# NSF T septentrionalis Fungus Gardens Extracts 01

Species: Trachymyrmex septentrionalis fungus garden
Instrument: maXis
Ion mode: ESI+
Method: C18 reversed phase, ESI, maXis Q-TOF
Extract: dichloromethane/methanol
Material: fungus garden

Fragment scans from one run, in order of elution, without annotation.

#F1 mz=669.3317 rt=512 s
    (181.0259,4756)
    (301.1606,1198)
    (311.3083,1481)
    (361.2080,1661)
    (363.2700,1232)
    (369.1860,6465)
    (386.2648,1469)
    (386.3456,6396)
    (387.3416,2079)
    (389.2970,1423)
    (479.1769,1627)
    (557.2034,1390)
    (613.2698,10000)
    (614.2723,2700)
    (615.2697,1412)
    (666.3917,1616)
    (667.4836,1164)
    (669.3387,4023)

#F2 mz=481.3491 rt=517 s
    (215.0856,256)
    (216.1017,291)
    (227.1777,241)
    (231.1164,390)
    (233.0990,251)
    (234.0926,580)
    (239.1807,278)
    (245.1302,244)
    (247.1194,276)
    (275.2911,244)
    (351.1705,619)
    (352.1736,415)
    (364.1844,249)
    (368.2807,453)
    (433.3129,296)
    (478.2797,289)
    (479.2659,423)
    (481.3497,10000)

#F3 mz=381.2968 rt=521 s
    (204.1757,2683)
    (207.0713,3108)
    (210.1413,3220)
    (211.1457,2401)
    (246.0956,2910)
    (249.2147,2656)
    (253.2499,2515)
    (265.1114,4575)
    (265.2559,2485)
    (270.1947,3560)
    (284.2975,10000)
    (285.2982,4575)
    (290.2607,2571)
    (302.2597,3728)
    (329.3199,4294)
    (364.3559,3503)
    (379.2336,2683)
    (379.3011,4971)

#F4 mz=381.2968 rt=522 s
    (183.1246,3306)
    (202.0751,3389)
    (212.1060,5439)
    (213.1089,3933)
    (243.2056,3682)
    (247.1132,3389)
    (254.1099,3347)
    (279.2106,4058)
    (284.2910,10000)
    (297.1540,3892)
    (300.1770,4309)
    (302.2485,6904)
    (307.1722,3389)
    (314.1960,3599)
    (323.2265,3765)
    (324.2339,3975)
    (379.2427,5522)
    (379.3047,4185)

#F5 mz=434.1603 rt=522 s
    (194.1082,439)
    (211.1097,547)
    (253.1594,773)
    (260.0178,3489)
    (300.0514,542)
    (309.2784,433)
    (316.0820,6089)
    (317.0893,833)
    (378.0974,10000)
    (379.0993,2593)
    (380.0920,1071)
    (434.1594,6841)

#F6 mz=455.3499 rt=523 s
    (167.9989,770)
    (179.1390,1411)
    (181.0927,977)
    (185.1364,1547)
    (198.1079,798)
    (210.1398,834)
    (211.1492,1348)
    (213.1062,806)
    (213.1653,1582)
    (221.2272,905)
    (245.2212,1611)
    (263.2358,1938)
    (279.2116,1489)
    (297.2238,2031)
    (298.2306,1376)
    (362.3428,2480)
    (437.3333,1803)
    (455.3463,10000)

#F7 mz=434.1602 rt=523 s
    (168.9899,481)
    (169.0225,423)
    (178.0779,481)
    (222.1337,527)
    (225.1259,768)
    (253.1547,1234)
    (260.0200,3494)
    (261.0214,402)
    (269.2147,470)
    (316.0814,4133)
    (317.0782,965)
    (378.0970,10000)
    (379.0999,1353)
    (380.0983,499)
    (431.3565,624)
    (432.3623,466)
    (432.4494,567)
    (434.1599,4470)

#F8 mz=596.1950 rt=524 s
    (191.1433,5469)
    (247.0751,401)
    (281.1524,369)
    (285.0633,324)
    (323.2006,446)
    (338.2222,477)
    (341.1220,409)
    (383.2232,1045)
    (384.2207,502)
    (406.0585,786)
    (407.0652,404)
    (446.0898,4475)
    (447.0917,1429)
    (448.0912,440)
    (540.1324,2844)
    (541.1349,947)
    (542.1274,902)
    (596.1938,10000)

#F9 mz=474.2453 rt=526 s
    (191.1437,7529)
    (192.1479,1025)
    (197.1281,1154)
    (209.1327,619)
    (217.1022,612)
    (225.1330,819)
    (232.0800,748)
    (259.2450,903)
    (268.0853,1387)
    (276.2460,684)
    (324.1360,864)
    (338.3438,742)
    (361.8768,819)
    (418.1832,10000)
    (419.1882,1315)
    (419.2258,1115)
    (472.3947,1141)
    (474.2464,8408)

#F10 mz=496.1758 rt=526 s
    (191.1390,373)
    (211.1116,405)
    (260.0191,825)
    (261.0231,528)
    (300.0478,1486)
    (302.0464,890)
    (315.1755,1694)
    (316.1767,463)
    (329.1864,487)
    (378.0976,8906)
    (379.0988,2217)
    (380.0960,765)
    (418.1299,2043)
    (419.1289,446)
    (496.1747,10000)

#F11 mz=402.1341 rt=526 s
    (166.0903,2936)
    (173.1343,7064)
    (202.0878,2936)
    (207.1223,2764)
    (209.1312,5086)
    (210.1419,3414)
    (227.1731,2867)
    (257.2257,2732)
    (269.1617,2764)
    (271.1645,3004)
    (282.2748,2867)
    (284.0560,10000)
    (300.1810,3277)
    (318.1895,3004)
    (346.1044,3856)
    (347.1238,4575)
    (370.1873,2936)
    (400.3914,9760)

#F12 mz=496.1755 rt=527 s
    (191.1467,728)
    (200.1244,448)
    (208.0229,455)
    (209.1380,439)
    (237.1287,645)
    (248.1048,1060)
    (260.0209,1096)
    (300.0519,1567)
    (315.1706,1803)
    (378.0980,9629)
    (379.0993,4321)
    (380.0952,1126)
    (396.3893,492)
    (418.1338,2289)
    (419.1334,714)
    (494.2942,668)
    (496.1756,10000)

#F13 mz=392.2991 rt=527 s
    (183.1185,686)
    (188.1025,1046)
    (195.1208,10000)
    (196.1230,2966)
    (199.1292,875)
    (209.0990,815)
    (225.1294,1055)
    (227.1657,1046)
    (229.1688,789)
    (231.2113,1175)
    (233.0429,900)
    (239.1819,737)
    (275.1819,2205)
    (293.1944,3215)
    (294.1951,1415)
    (310.2147,849)
    (374.3458,840)
    (390.2951,1055)

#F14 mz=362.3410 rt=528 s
    (175.1440,1641)
    (179.1456,851)
    (182.1526,918)
    (183.1554,952)
    (196.1684,1842)
    (210.1868,1305)
    (224.2016,2832)
    (225.2013,946)
    (238.2155,1036)
    (245.2268,2642)
    (262.2492,1534)
    (263.2397,3069)
    (280.2607,3718)
    (281.2641,1025)
    (292.2656,1025)
    (294.2827,1019)
    (360.3317,1080)
    (362.3453,10000)

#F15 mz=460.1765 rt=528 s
    (207.0763,430)
    (209.1302,3054)
    (210.0975,421)
    (210.1334,409)
    (215.1406,779)
    (222.1038,1697)
    (237.1255,10000)
    (238.1302,2664)
    (279.1753,994)
    (280.1739,473)
    (293.1900,3652)
    (294.1926,942)
    (300.0516,461)
    (356.1150,4329)
    (357.1141,511)
    (359.1120,555)
    (404.1239,423)

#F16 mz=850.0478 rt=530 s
    (589.5118,1077)
    (808.0029,10000)
    (809.0052,1508)

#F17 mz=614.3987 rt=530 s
    (191.1426,7852)
    (229.1966,2042)
    (239.1423,10000)
    (240.1433,3696)
    (244.0824,1936)
    (265.1588,2113)
    (295.2050,7412)
    (296.2095,2659)
    (332.2931,9033)
    (343.2012,5298)
    (344.2106,2095)
    (399.2651,3696)
    (400.2669,2993)
    (447.2646,4102)
    (584.3607,2007)
    (598.5842,1902)
    (611.3229,1990)
    (612.4059,2236)

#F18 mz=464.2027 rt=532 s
    (209.1240,1436)
    (221.1279,917)
    (226.8794,768)
    (229.1052,1106)
    (235.1478,941)
    (245.0964,768)
    (268.0735,808)
    (269.0833,760)
    (346.1263,1976)
    (349.2004,792)
    (349.2254,886)
    (350.1510,886)
    (385.2697,792)
    (386.1520,2299)
    (411.2549,690)
    (462.3345,698)
    (462.4100,682)
    (464.2015,10000)

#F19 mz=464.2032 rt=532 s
    (179.1151,2059)
    (199.1162,1361)
    (207.1140,1396)
    (210.1390,1832)
    (213.0706,1274)
    (246.1412,1693)
    (264.1845,1344)
    (285.1875,1641)
    (308.1219,1466)
    (311.3225,1815)
    (346.1211,5010)
    (382.3331,1483)
    (386.1615,2444)
    (424.2762,1553)
    (449.2861,2426)
    (453.2935,1501)
    (462.4120,2076)
    (464.2025,10000)

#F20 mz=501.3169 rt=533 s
    (167.9896,336)
    (187.1119,273)
    (203.1552,484)
    (217.1037,255)
    (233.1319,292)
    (251.0449,388)
    (278.1965,314)
    (286.1687,307)
    (302.2061,395)
    (333.1794,395)
    (373.1513,329)
    (458.3768,281)
    (469.2854,480)
    (474.3821,262)
    (485.3346,340)
    (498.3236,1252)
    (498.4268,392)
    (501.3187,10000)

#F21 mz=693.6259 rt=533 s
    (332.2894,1555)
    (334.3053,562)
    (381.2737,415)
    (384.3239,10000)
    (385.3273,2009)
    (386.3414,710)

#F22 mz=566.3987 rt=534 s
    (191.1454,10000)
    (215.0860,1388)
    (231.1166,1340)
    (231.1344,1294)
    (234.0389,1530)
    (239.1439,3896)
    (258.1769,1404)
    (280.2066,1451)
    (283.1715,1577)
    (310.3143,2177)
    (321.2147,1356)
    (324.2087,1483)
    (345.1860,1404)
    (378.2065,2318)
    (399.2705,4558)
    (400.2718,5190)
    (404.3199,1514)
    (446.3303,1561)

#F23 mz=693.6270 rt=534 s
    (310.3087,1689)
    (311.3144,431)
    (332.2894,3352)
    (334.3133,594)
    (362.3418,635)
    (365.2053,510)
    (381.3178,920)
    (382.2861,522)
    (384.3231,10000)
    (385.3252,1726)
    (386.3387,1852)
    (426.3450,439)
    (428.2216,489)
    (472.3359,472)
    (523.2842,489)
    (575.4933,477)
    (633.4343,602)
    (691.4192,2333)

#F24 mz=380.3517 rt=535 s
    (167.9864,3409)
    (179.1385,4700)
    (189.1716,6084)
    (195.1376,4146)
    (201.1124,3272)
    (213.1610,3824)
    (232.0817,3731)
    (243.0072,4008)
    (243.2117,3871)
    (281.2478,3824)
    (289.2860,4101)
    (301.0962,4930)
    (303.3150,4563)
    (310.3080,6818)
    (319.2336,4238)
    (357.2563,3824)
    (365.0737,3549)
    (378.2987,10000)

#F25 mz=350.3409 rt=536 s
    (176.0732,1249)
    (181.1581,1296)
    (183.1384,1794)
    (197.1364,1078)
    (208.2059,1249)
    (215.0875,1237)
    (219.1214,1285)
    (227.2450,970)
    (227.8118,1006)
    (251.2365,970)
    (268.2624,2485)
    (279.1625,1237)
    (279.2078,1115)
    (282.0914,1030)
    (330.2256,1552)
    (331.2266,1431)
    (348.3329,1237)
    (350.3436,10000)

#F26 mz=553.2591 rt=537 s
    (193.1644,2084)
    (225.1191,2343)
    (245.1317,1322)
    (245.2255,2069)
    (263.2370,7139)
    (268.1084,1479)
    (297.1501,1422)
    (297.2237,6309)
    (298.2229,1350)
    (322.2331,1768)
    (355.0737,1796)
    (356.0792,1422)
    (386.2718,10000)
    (387.2791,4023)
    (491.3666,1897)
    (491.4041,1681)
    (550.5148,1437)
    (551.3951,2903)

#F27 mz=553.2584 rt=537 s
    (190.1648,2029)
    (245.2264,2808)
    (246.0879,1866)
    (263.2417,3296)
    (264.2343,2373)
    (280.2742,1793)
    (295.0707,2010)
    (297.2349,1848)
    (298.2260,3804)
    (303.0697,2029)
    (378.2084,1812)
    (386.2691,10000)
    (387.2808,4475)
    (439.2041,2047)
    (551.3034,1812)
    (551.3465,3188)
    (551.3832,4456)
    (551.4211,3696)

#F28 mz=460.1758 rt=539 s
    (189.1270,4070)
    (190.1309,859)
    (223.1086,487)
    (237.1261,10000)
    (238.1330,2537)
    (348.0536,455)
    (404.1142,6826)
    (405.1168,1886)
    (406.1156,899)
    (460.1774,2334)

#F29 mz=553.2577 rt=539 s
    (185.0786,3840)
    (186.0913,557)
    (203.0903,798)
    (207.1129,777)
    (233.1855,619)
    (245.2256,1094)
    (297.2253,1442)
    (298.2270,930)
    (379.2038,2766)
    (386.2667,3005)
    (439.2244,1703)
    (441.2337,859)
    (449.1580,701)
    (491.3307,4014)
    (492.3351,1559)
    (493.3345,660)
    (550.3466,665)
    (551.3568,10000)

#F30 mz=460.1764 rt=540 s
    (189.1279,2539)
    (195.0797,497)
    (197.0984,507)
    (223.1099,472)
    (237.1267,10000)
    (238.1288,1343)
    (356.1094,469)
    (404.1118,3445)
    (405.1179,619)
    (406.1047,505)
    (460.1704,1042)

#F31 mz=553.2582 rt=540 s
    (175.1475,1126)
    (185.0788,3389)
    (185.1374,1398)
    (189.1557,1313)
    (263.2345,6538)
    (297.2256,4661)
    (298.2287,1877)
    (308.2952,1720)
    (379.2085,2273)
    (386.2697,5537)
    (387.2904,2220)
    (388.2703,1283)
    (439.2243,1554)
    (440.2263,1481)
    (491.3344,3284)
    (517.3173,1241)
    (550.3591,1606)
    (551.3565,10000)

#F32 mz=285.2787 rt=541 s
    (193.1620,10000)
    (204.0094,5951)
    (222.0867,8690)
    (249.9061,8690)

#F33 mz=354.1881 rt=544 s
    (173.1358,256)
    (208.1146,284)
    (221.0820,277)
    (228.0455,5645)
    (228.1235,271)
    (229.0534,620)
    (230.0477,271)
    (254.8753,259)
    (268.0794,756)
    (269.0822,648)
    (297.1941,238)
    (334.2508,228)
    (354.1884,10000)

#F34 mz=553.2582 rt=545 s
    (185.1366,2480)
    (189.1556,2026)
    (199.1480,2546)
    (219.2078,1893)
    (229.1093,1826)
    (245.2278,3479)
    (263.2351,6758)
    (279.2167,2480)
    (297.2248,10000)
    (298.2234,2186)
    (308.2907,2627)
    (311.2941,3159)
    (386.2762,9678)
    (388.2621,2854)
    (491.3729,1866)
    (504.2063,1986)
    (551.3375,2120)
    (551.3799,3879)

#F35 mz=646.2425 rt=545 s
    (361.9720,591)
    (438.1731,10000)
    (439.1763,2651)
    (440.1692,1074)
    (643.4282,665)
    (644.4460,472)
    (646.2380,1625)

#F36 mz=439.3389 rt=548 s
    (167.9943,1144)
    (187.1491,1415)
    (205.1135,1046)
    (215.1712,1390)
    (218.1631,1181)
    (229.1590,922)
    (233.1059,1095)
    (248.8011,886)
    (252.2284,1033)
    (271.2034,1230)
    (311.1038,861)
    (319.2160,898)
    (338.3436,1870)
    (359.1266,1390)
    (369.2369,1230)
    (420.3027,873)
    (437.3403,2103)
    (439.3362,10000)

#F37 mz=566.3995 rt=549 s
    (197.0830,471)
    (217.1590,744)
    (229.0956,432)
    (239.1428,494)
    (247.2066,400)
    (295.2040,10000)
    (295.2656,693)
    (296.2063,1576)
    (310.3186,542)
    (337.2122,616)
    (343.2020,1048)
    (344.2097,545)
    (415.2602,1113)
    (416.2589,463)
    (563.3558,474)

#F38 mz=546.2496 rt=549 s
    (175.1121,579)
    (189.0011,429)
    (191.1444,806)
    (194.0180,551)
    (231.1746,10000)
    (231.2127,401)
    (232.1769,1879)
    (293.1649,599)
    (295.1777,433)
    (375.1623,425)
    (490.1969,1044)
    (533.3402,781)
    (544.4180,482)
    (546.2501,4004)

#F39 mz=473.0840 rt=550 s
    (167.9941,5571)
    (169.9880,2878)
    (207.9880,1786)
    (210.1494,1234)
    (258.1382,1136)
    (277.2052,1180)
    (278.1086,1472)
    (289.0824,1169)
    (306.0955,10000)
    (307.1070,2240)
    (308.0923,2218)
    (322.0699,1786)
    (373.2665,1266)
    (386.3434,1873)
    (387.3451,1310)
    (394.3085,1255)
    (470.3609,1493)
    (470.4648,1646)

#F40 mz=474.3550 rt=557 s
    (180.0689,392)
    (210.1853,364)
    (227.0586,364)
    (240.2314,395)
    (250.1093,470)
    (266.2480,331)
    (308.2914,2556)
    (309.2921,575)
    (310.2579,443)
    (337.1802,421)
    (339.2996,358)
    (362.2285,4138)
    (363.2339,620)
    (364.3520,819)
    (458.1834,340)
    (472.3993,473)
    (472.4866,491)
    (474.3544,10000)

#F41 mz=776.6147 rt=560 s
    (184.0724,2179)
    (301.1422,885)
    (302.1507,525)
    (364.3537,587)
    (386.3405,571)
    (413.2648,10000)
    (414.2693,2842)
    (415.2701,513)
    (693.9823,459)

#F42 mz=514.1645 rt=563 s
    (167.9933,965)
    (187.0559,657)
    (215.0813,916)
    (216.0932,2003)
    (217.0964,1187)
    (229.0968,1014)
    (231.1155,10000)
    (232.1182,713)
    (234.1306,941)
    (250.0639,529)
    (250.1275,621)
    (251.0485,516)
    (282.0374,3018)
    (296.2553,707)
    (317.1962,547)
    (364.3562,627)
    (427.2881,522)
    (457.3536,541)

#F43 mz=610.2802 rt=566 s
    (189.1277,435)
    (217.1572,644)
    (281.1517,546)
    (295.2055,10000)
    (296.2080,2517)
    (356.1133,1309)
    (443.2948,797)
    (554.2167,481)
    (610.2802,1847)

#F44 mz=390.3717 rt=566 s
    (150.0225,1946)
    (191.0909,1252)
    (191.1781,2096)
    (193.1918,2172)
    (199.1557,1372)
    (205.1907,2761)
    (224.1489,1704)
    (241.1621,1282)
    (249.1283,1628)
    (255.2319,3167)
    (264.1386,1388)
    (264.2361,1493)
    (277.1234,1704)
    (291.2696,1735)
    (319.2231,1870)
    (329.3469,1599)
    (388.3598,10000)
    (390.3681,6470)

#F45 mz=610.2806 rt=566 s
    (189.1260,438)
    (217.1597,854)
    (295.2054,10000)
    (296.2083,1655)
    (356.1082,1169)
    (443.2962,506)
    (554.2147,465)
    (610.2831,1399)

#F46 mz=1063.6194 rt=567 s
    (214.9880,111)
    (455.2176,116)
    (458.2872,227)
    (539.3622,123)
    (561.3701,114)
    (639.4062,114)
    (676.1984,136)
    (769.7261,114)
    (869.4640,133)
    (869.5322,118)
    (871.4854,192)
    (872.5031,121)
    (895.4623,168)
    (1042.6320,226)
    (1042.6866,179)
    (1043.6390,326)
    (1061.7937,131)
    (1063.6150,10000)

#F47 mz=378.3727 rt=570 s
    (167.9975,860)
    (171.1168,543)
    (197.1340,1210)
    (208.2044,591)
    (211.1502,753)
    (212.1983,1053)
    (213.1585,737)
    (225.1595,581)
    (252.2662,608)
    (253.1899,801)
    (256.2680,844)
    (261.2548,753)
    (296.2924,2974)
    (358.2635,1333)
    (362.2940,801)
    (376.3067,640)
    (376.3556,1156)
    (378.3682,10000)

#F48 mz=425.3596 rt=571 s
    (191.1420,490)
    (195.9290,329)
    (205.0723,343)
    (215.1409,501)
    (229.1086,456)
    (229.1958,329)
    (245.1295,341)
    (260.1527,310)
    (299.1661,639)
    (314.1872,1061)
    (316.0781,678)
    (343.1898,310)
    (356.2254,293)
    (370.2523,397)
    (372.1392,447)
    (408.4051,312)
    (423.3135,585)
    (425.3606,10000)

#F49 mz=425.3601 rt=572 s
    (170.9933,630)
    (198.0918,667)
    (233.2209,505)
    (237.1145,489)
    (246.1423,458)
    (260.0204,500)
    (310.2177,1218)
    (311.2148,1208)
    (313.2207,531)
    (316.0819,1031)
    (339.2280,510)
    (371.2438,463)
    (382.2650,458)
    (406.2578,437)
    (407.3334,515)
    (423.2895,494)
    (423.4606,807)
    (425.3607,10000)

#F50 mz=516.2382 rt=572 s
    (209.1304,2285)
    (237.1275,10000)
    (238.1320,1604)
    (251.0468,2949)
    (264.1456,1050)
    (265.2007,1364)
    (278.1610,1032)
    (279.1732,1254)
    (293.1905,3706)
    (300.0551,1475)
    (309.2764,1815)
    (349.2503,3503)
    (382.1289,1290)
    (404.1158,1180)
    (412.1723,3909)
    (414.1649,1898)
    (458.1613,1705)
    (516.2443,2129)

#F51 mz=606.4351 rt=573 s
    (216.1404,1060)
    (217.1205,708)
    (230.1518,913)
    (258.1511,1456)
    (276.1611,5020)
    (277.1604,980)
    (304.1542,3262)
    (322.1636,10000)
    (322.2026,726)
    (323.1712,2115)
    (389.2881,811)
    (434.2914,2717)
    (435.2954,1769)
    (494.3014,1991)
    (546.4073,1403)
    (547.4009,771)
    (547.4271,842)
    (606.4305,5684)

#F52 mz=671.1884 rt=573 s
    (191.1411,421)
    (330.0990,630)
    (356.1147,472)
    (448.1399,441)
    (504.2021,10000)
    (505.2056,3501)
    (506.2002,1057)

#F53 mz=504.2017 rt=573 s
    (175.1091,1337)
    (191.1408,2343)
    (220.2138,853)
    (225.0943,1047)
    (251.0462,10000)
    (308.2350,1337)
    (329.1927,853)
    (330.0967,2561)
    (335.2284,870)
    (337.2721,2069)
    (354.0889,1087)
    (355.1673,926)
    (356.1073,1361)
    (379.3727,886)
    (392.0783,1127)
    (448.1331,2632)
    (502.4282,894)
    (504.1956,3665)

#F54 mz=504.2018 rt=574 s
    (175.1309,765)
    (184.0793,1733)
    (191.1457,1188)
    (192.1468,870)
    (200.0540,734)
    (241.0378,734)
    (251.0467,10000)
    (252.0494,2869)
    (265.1825,954)
    (269.0657,742)
    (298.1604,689)
    (323.1884,719)
    (428.2232,734)
    (443.3242,704)
    (445.3306,757)
    (501.3891,946)
    (502.3844,848)
    (502.4478,1506)

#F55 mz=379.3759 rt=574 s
    (198.1847,451)
    (199.9637,1184)
    (296.2008,10000)
    (296.2918,1110)
    (297.2046,3080)
    (377.3168,1271)
    (379.3748,432)

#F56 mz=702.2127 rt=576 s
    (223.0630,3428)
    (224.0650,1459)
    (225.0440,2715)
    (281.0486,1450)
    (285.0106,3621)
    (299.0615,4678)
    (300.0620,1192)
    (303.0182,801)
    (341.0163,2676)
    (355.0697,10000)
    (356.0769,2446)
    (357.0651,1335)
    (359.0286,5039)
    (360.0275,1580)
    (361.0269,981)
    (371.1012,1222)
    (429.0903,2197)
    (563.4980,814)

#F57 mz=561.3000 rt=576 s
    (177.1624,2100)
    (189.1594,1492)
    (213.1255,954)
    (247.2086,5518)
    (251.0452,4609)
    (257.2270,941)
    (281.2928,1498)
    (282.2774,9121)
    (295.2089,6670)
    (296.2079,1210)
    (309.1600,1184)
    (309.3252,2350)
    (310.3091,10000)
    (356.1207,1216)
    (377.1887,2490)
    (394.3109,1606)
    (395.3250,2318)
    (559.3926,1178)

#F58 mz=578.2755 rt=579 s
    (189.1288,1097)
    (207.1377,10000)
    (213.0910,1259)
    (231.1232,811)
    (251.0449,1125)
    (299.1631,1986)
    (300.1680,878)
    (316.0788,2776)
    (355.2349,1215)
    (356.1121,4258)
    (357.1181,1544)
    (358.1160,878)
    (364.3553,3105)
    (424.3806,4639)
    (425.3786,1326)
    (425.4052,873)
    (522.2153,7666)
    (523.2170,3923)

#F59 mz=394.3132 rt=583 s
    (183.1172,3455)
    (185.1725,2460)
    (186.1317,1769)
    (198.1842,1870)
    (199.0230,1708)
    (215.1023,1769)
    (223.2105,1830)
    (225.1702,2338)
    (282.2383,1708)
    (293.2172,1910)
    (310.3181,6055)
    (311.1406,1708)
    (311.3374,1788)
    (391.3253,2114)
    (392.2869,2114)
    (392.3499,2032)
    (392.3911,10000)
    (394.3115,3354)

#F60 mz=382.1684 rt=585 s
    (166.9839,543)
    (199.9652,10000)
    (200.9668,1384)
    (201.9615,1273)
